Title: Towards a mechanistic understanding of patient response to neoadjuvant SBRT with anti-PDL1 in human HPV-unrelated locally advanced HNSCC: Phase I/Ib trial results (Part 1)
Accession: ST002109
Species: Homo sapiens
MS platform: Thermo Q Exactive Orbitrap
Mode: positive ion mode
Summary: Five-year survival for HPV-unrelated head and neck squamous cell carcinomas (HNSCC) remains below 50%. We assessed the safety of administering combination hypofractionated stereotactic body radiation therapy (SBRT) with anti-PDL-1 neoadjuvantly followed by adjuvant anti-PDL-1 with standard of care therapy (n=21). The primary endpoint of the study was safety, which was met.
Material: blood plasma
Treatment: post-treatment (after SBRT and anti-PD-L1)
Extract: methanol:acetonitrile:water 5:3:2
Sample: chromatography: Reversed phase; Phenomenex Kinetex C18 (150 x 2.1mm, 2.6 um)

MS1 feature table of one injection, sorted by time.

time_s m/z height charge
102 537.149 1.2e5 -
102 401.994 9.2e4 -
102 444.856 7.6e4 -
102 70.308 7.5e4 -
102 247.128 7.3e4 -
102 196.126 7.2e4 -
102 520.138 5.6e4 -
102 571.757 5.6e4 -
102 155.800 4.9e4 -
102 586.804 4.2e4 -
102 192.053 4.1e4 -
102 155.797 3.3e4 -
103 403.853 4.6e4 -
103 674.833 8.2e4 -
103 159.092 3.3e5 -
103 144.081 3.0e5 -
103 256.175 2.7e5 -
103 147.065 2.3e5 -
103 367.892 2.2e5 -
103 132.081 2.1e5 -
103 275.110 1.6e5 -
103 170.117 1.4e5 -
103 334.164 1.3e5 -
103 261.131 9.8e4 -
103 150.128 7.4e4 -
103 148.088 5.3e4 -
104 279.159 3.3e5 -
104 109.102 2.6e5 -
104 375.878 2.5e5 -
104 219.123 2.5e5 -
104 480.157 2.3e5 -
104 549.110 2.1e5 -
104 165.031 2.1e5 -
104 338.086 2.1e5 -
104 702.213 1.7e5 1
104 299.061 1.5e5 -
104 283.263 1.4e5 -
104 305.157 1.3e5 -
104 130.065 1.1e5 -
104 236.149 1.1e5 -
104 223.117 1.1e5 -
104 136.112 1.1e5 -
104 89.060 1.1e5 -
104 281.051 1.0e5 -
104 81.071 9.8e4 -
104 133.086 9.2e4 -
104 170.875 8.1e4 -
104 170.060 7.6e4 -
104 862.821 7.0e4 -
104 71.050 4.7e4 -
104 97.065 4.0e4 -
104 178.134 2.5e5 -
104 295.129 2.5e5 -
104 302.138 2.1e5 -
104 237.087 1.7e5 -
104 281.113 1.4e5 -
104 197.128 1.1e5 -
104 81.521 1.0e5 -
104 264.090 8.6e4 -
104 406.138 7.9e4 -
104 203.091 7.2e4 -
104 120.045 6.5e4 -
104 177.112 6.4e4 -
104 268.978 6.1e4 -
104 185.081 5.7e4 -
104 197.153 5.6e4 -
104 73.066 5.2e4 -
104 146.980 5.1e4 -
104 171.065 4.3e4 -
104 123.081 3.3e5 -
104 169.086 3.2e5 -
104 316.154 3.1e5 -
104 162.055 3.0e5 -
104 158.118 2.8e5 -
104 151.075 2.7e5 -
104 111.039 2.7e5 -
104 319.136 2.3e5 -
104 304.175 2.1e5 -
104 652.338 2.0e5 -
104 342.212 1.7e5 -
104 168.065 1.6e5 -
104 488.879 1.6e5 -
104 199.096 1.4e5 -
104 318.191 1.3e5 -
104 279.064 1.1e5 -
104 227.982 1.1e5 -
104 201.110 1.0e5 -
104 269.211 7.0e4 -
104 199.133 5.0e4 -
104 157.988 4.8e4 -
105 341.180 3.3e5 -
105 125.986 2.6e5 -
105 254.009 2.5e5 -
105 179.128 2.4e5 -
105 102.128 2.3e5 -
105 242.982 2.0e5 -
105 137.987 2.0e5 -
105 69.046 1.8e5 -
105 184.985 1.8e5 -
105 270.191 1.8e5 -
